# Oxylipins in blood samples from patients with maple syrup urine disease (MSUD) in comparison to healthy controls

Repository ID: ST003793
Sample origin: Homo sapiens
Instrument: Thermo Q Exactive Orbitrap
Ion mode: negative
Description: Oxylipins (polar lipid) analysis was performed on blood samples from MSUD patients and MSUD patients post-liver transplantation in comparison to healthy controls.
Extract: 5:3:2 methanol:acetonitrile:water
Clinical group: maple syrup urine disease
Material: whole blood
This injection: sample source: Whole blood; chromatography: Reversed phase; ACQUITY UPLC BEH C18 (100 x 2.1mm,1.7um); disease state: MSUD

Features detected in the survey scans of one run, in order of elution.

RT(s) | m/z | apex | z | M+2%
58 | 190.987 | 1.5e5 | - | -
58 | 609.954 | 4.0e5 | - | -
58 | 285.954 | 3.4e5 | - | -
58 | 152.070 | 1.5e5 | - | -
58 | 441.962 | 1.2e5 | - | -
58 | 261.136 | 9.4e4 | - | -
59 | 134.071 | 2.2e5 | - | -
59 | 193.109 | 1.3e5 | - | -
59 | 117.045 | 1.0e5 | - | -
59 | 264.971 | 9.4e4 | - | -
59 | 203.093 | 3.7e5 | - | -
59 | 124.039 | 3.5e5 | - | -
59 | 220.109 | 2.8e5 | - | -
59 | 156.066 | 2.4e5 | - | -
59 | 264.940 | 1.9e5 | - | -
59 | 158.924 | 1.8e5 | - | -
59 | 179.093 | 1.6e5 | - | -
59 | 175.072 | 1.5e5 | - | -
59 | 249.136 | 1.2e5 | - | -
59 | 209.093 | 1.1e5 | - | -
59 | 263.115 | 1.1e5 | - | -
59 | 238.120 | 9.3e4 | - | -
59 | 131.045 | 8.9e4 | - | -
59 | 176.082 | 3.9e5 | - | -
59 | 179.082 | 2.9e5 | - | -
59 | 151.087 | 2.5e5 | - | -
59 | 218.093 | 1.3e5 | - | -
59 | 226.927 | 9.5e4 | - | -
59 | 117.061 | 8.5e4 | - | -
59 | 243.125 | 8.1e4 | - | -
60 | 122.060 | 7.6e4 | - | -
60 | 250.033 | 2.1e5 | - | -
60 | 202.098 | 1.7e5 | - | -
60 | 132.065 | 1.3e5 | - | -
60 | 240.004 | 1.0e5 | - | -
60 | 228.099 | 9.5e4 | - | -
60 | 362.051 | 7.5e4 | - | -
61 | 216.909 | 1.9e5 | - | -
61 | 139.086 | 1.1e5 | - | -
61 | 153.039 | 1.2e5 | - | -
